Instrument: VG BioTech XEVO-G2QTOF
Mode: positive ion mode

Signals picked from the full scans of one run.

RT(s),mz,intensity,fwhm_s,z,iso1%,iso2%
186,295.129,8.9e2,1,-,-,-
186,558.115,1.1e3,1,-,-,-
186,1116.200,9.8e2,2,-,-,-
186,763.107,5.3e2,2,-,-,-
186,633.232,5.2e2,1,-,-,-
186,394.062,1.1e3,2,-,-,-
186,957.300,8.3e2,1,-,-,-
186,551.127,8.1e2,3,-,-,-
186,762.105,5.7e2,2,-,-,-
186,543.134,5.3e2,3,1,55,-
186,395.063,5.0e2,2,-,-,-
186,852.322,4.7e2,2,-,-,-
186,561.113,7.6e2,2,2,58,-
186,602.207,5.6e2,3,-,-,-
186,728.172,5.3e2,2,1,48,-
186,257.142,4.9e2,1,-,-,-
186,633.223,7.3e2,1,-,-,-
186,551.116,6.2e2,1,2,73,-
186,279.166,5.2e2,1,-,-,-
186,762.116,4.6e2,1,-,-,-
186,371.106,5.7e2,2,-,-,-
187,663.239,5.6e2,1,-,-,-
187,475.264,8.1e2,3,-,-,-
187,270.006,4.5e2,3,-,-,-
187,280.141,4.4e2,1,-,-,-
187,202.123,6.3e2,1,-,-,-
187,202.118,5.0e2,1,-,-,-
187,663.247,5.5e2,2,-,-,-
187,171.101,6.8e2,1,-,-,-
187,633.233,6.2e2,1,-,-,-
187,378.213,6.1e2,1,-,-,-
187,632.216,4.5e2,3,-,-,-
187,218.154,4.4e2,1,-,-,-
187,663.237,7.4e2,2,-,-,-
187,354.091,9.3e2,5,-,-,-
187,241.616,4.9e2,3,-,-,-
188,265.137,6.3e2,3,-,-,-
188,456.181,6.0e2,2,-,-,-
188,295.129,5.1e2,2,-,-,-
188,139.039,4.9e2,4,-,-,-
188,469.212,4.5e2,3,-,-,-
188,617.223,5.9e2,3,-,-,-
189,633.219,7.5e2,3,-,-,-
189,609.208,4.7e2,3,-,-,-
189,441.176,7.4e2,7,2,68,-
189,165.053,6.3e2,2,-,-,-
189,248.624,5.2e2,4,-,-,-
189,481.694,4.8e2,1,-,-,-
189,601.185,4.4e2,3,-,-,-
189,158.961,9.0e2,4,-,-,-
189,249.127,6.3e2,1,-,-,-
189,424.656,4.9e2,2,-,-,-
190,419.181,1.2e3,2,1,32,-
190,602.210,8.4e2,4,-,-,-
190,147.043,8.2e2,3,-,-,-
190,249.124,6.8e2,6,-,-,-
190,171.149,5.1e2,3,-,-,-
190,609.197,4.7e2,1,1,50,-
190,490.231,4.6e2,3,-,-,-
190,583.251,5.1e2,4,-,-,-
190,502.254,7.7e2,4,-,-,-
190,550.723,5.8e2,4,-,-,-
190,440.672,4.4e2,1,-,-,-
190,605.228,8.7e2,4,-,-,-
190,615.178,5.4e2,1,-,-,-
190,332.166,5.1e2,1,-,-,-
190,474.250,4.6e2,1,-,-,-
190,632.173,5.4e2,1,1,22,-
190,481.686,5.0e2,2,-,-,-
190,359.677,4.4e2,2,-,-,-
190,363.165,8.1e2,3,-,-,-
190,585.209,4.5e2,1,-,-,-
190,361.184,6.7e2,3,-,-,-
190,597.172,5.7e2,2,-,-,-
190,219.147,6.3e2,1,-,-,-
190,308.198,5.0e2,1,-,-,-
190,600.192,1.0e3,2,-,-,-
190,583.241,7.3e2,2,-,-,-
190,241.618,6.2e2,2,-,-,-
191,615.186,6.9e2,2,-,-,-
191,332.159,5.8e2,1,-,-,-
191,502.246,7.2e2,1,-,-,-
191,617.216,6.3e2,1,-,-,-
191,602.219,5.0e2,3,-,-,-
191,264.126,4.4e2,1,-,-,-
191,234.020,4.4e2,1,-,-,-
191,601.203,1.4e3,6,-,-,-
191,319.117,4.9e2,2,-,-,-
191,461.191,8.1e2,2,-,-,-
191,632.210,7.4e2,3,-,-,-
191,616.207,7.3e2,6,-,-,-
191,456.183,6.5e2,2,-,-,-
191,265.153,5.9e2,1,-,-,-
191,359.171,4.6e2,1,-,-,-
191,461.196,5.0e2,1,-,-,-
191,250.631,4.9e2,1,-,-,-
191,633.228,1.2e3,4,-,-,-
191,356.099,5.5e2,1,-,-,-
191,237.147,4.5e2,1,-,-,-
191,426.159,4.5e2,1,2,48,-
191,604.235,1.2e3,1,-,-,-
191,605.219,5.9e2,1,-,-,-
191,353.086,5.7e2,1,-,-,-
191,265.142,5.3e2,1,-,-,-
191,241.619,4.9e2,1,-,-,-
191,585.214,4.6e2,1,-,-,-
192,600.185,4.9e2,1,-,-,-
192,616.713,4.4e2,1,1,43,-
192,191.106,6.5e2,4,-,-,-
192,265.159,4.8e2,1,-,-,-
192,336.129,4.7e2,1,-,-,-
192,296.641,4.5e2,2,-,-,-
192,219.100,1.1e3,2,-,-,-
192,440.166,7.4e2,5,-,-,-
192,281.149,6.2e2,2,-,-,-
192,632.225,6.3e2,2,-,-,-
192,490.167,4.9e2,1,-,-,-
192,601.217,4.9e2,1,-,-,-
192,427.134,4.5e2,1,-,-,-
192,426.175,9.6e2,1,2,28,-
192,127.075,7.9e2,2,-,-,-
192,502.242,4.9e2,1,-,-,-
192,631.206,1.3e3,2,-,-,-
193,501.234,7.6e2,1,-,-,-
193,356.109,5.2e2,1,-,-,-
193,617.213,4.5e2,2,-,-,-
193,684.239,4.5e2,2,-,-,-
193,609.197,5.3e2,1,-,-,-
193,426.161,5.3e2,1,-,-,-
193,111.020,4.4e2,3,-,-,-
193,633.237,6.0e2,1,-,-,-
193,441.171,5.5e2,1,1,38,-
193,502.250,7.6e2,3,-,-,-
193,440.163,6.2e2,1,-,-,-
194,249.126,5.3e2,1,-,-,-
194,307.175,5.2e2,2,-,-,-
194,599.189,5.1e2,1,-,-,-
194,608.226,6.5e2,1,-,-,-
194,358.667,6.2e2,5,-,-,-
194,425.665,9.7e2,6,-,-,-
194,609.221,4.8e2,1,-,-,-
194,474.258,5.8e2,2,-,-,-
194,581.231,4.4e2,1,-,-,-
195,314.140,1.0e3,1,1,25,-
195,608.236,7.5e2,2,-,-,-
195,601.205,6.2e2,1,-,-,-
195,441.182,4.8e2,1,-,-,-
195,632.223,4.5e2,1,-,-,-
195,227.127,4.4e2,3,-,-,-
195,502.257,6.9e2,1,-,-,-
195,265.153,5.5e2,1,-,-,-
195,441.168,4.9e2,1,-,-,-
195,280.144,6.6e2,1,-,-,-
195,501.245,5.3e2,1,-,-,-
195,446.187,4.5e2,1,-,-,-
195,264.118,4.7e2,1,-,-,-
195,257.139,1.3e3,3,-,-,-
195,314.138,8.2e2,1,-,-,-
195,446.182,5.1e2,1,-,-,-
195,456.073,8.2e2,1,-,-,-
195,265.636,4.8e2,1,-,-,-
195,248.088,8.0e2,1,-,-,-
195,616.210,6.3e2,2,-,-,-
195,171.150,5.8e2,1,-,-,-
195,264.126,5.1e2,2,-,-,-
195,265.155,4.8e2,0,-,-,-
196,448.213,1.4e3,1,-,-,-
196,427.176,4.8e2,3,-,-,-
196,567.244,4.8e2,1,-,-,-
196,252.141,4.4e2,1,-,-,-
196,1006.362,4.4e2,1,-,-,-
196,295.102,1.1e3,3,-,-,-
196,259.082,6.3e2,1,-,-,-
196,249.125,6.3e2,1,-,-,-
196,457.074,5.5e2,1,-,-,-
196,257.142,8.1e2,1,-,-,-
196,121.064,5.3e2,4,-,-,-
196,145.049,5.1e2,3,-,-,-
196,180.101,1.1e3,3,-,-,-
196,442.116,6.1e2,2,-,-,-
196,265.637,5.4e2,2,-,-,-
196,293.118,5.1e2,0,-,-,-
196,498.220,4.6e2,1,-,-,-
197,617.228,5.3e2,1,-,-,-
197,473.262,8.5e2,1,-,-,-
197,501.240,6.6e2,2,-,-,-
197,456.059,4.7e2,1,-,-,-
197,1005.366,7.1e2,2,-,-,-
197,456.079,5.0e2,1,-,-,-
197,325.139,1.1e3,3,-,-,-
197,441.171,4.9e2,1,-,-,-
197,293.122,8.3e2,1,-,-,-
197,425.163,1.1e3,4,-,-,-
197,257.140,7.2e2,1,-,-,-
198,134.060,9.9e2,2,-,-,-
198,180.102,4.7e2,1,-,-,-
198,263.124,4.7e2,1,-,-,-
198,633.225,5.9e2,3,-,-,-
198,153.127,4.6e2,3,-,-,-
198,177.055,7.1e2,5,-,-,-
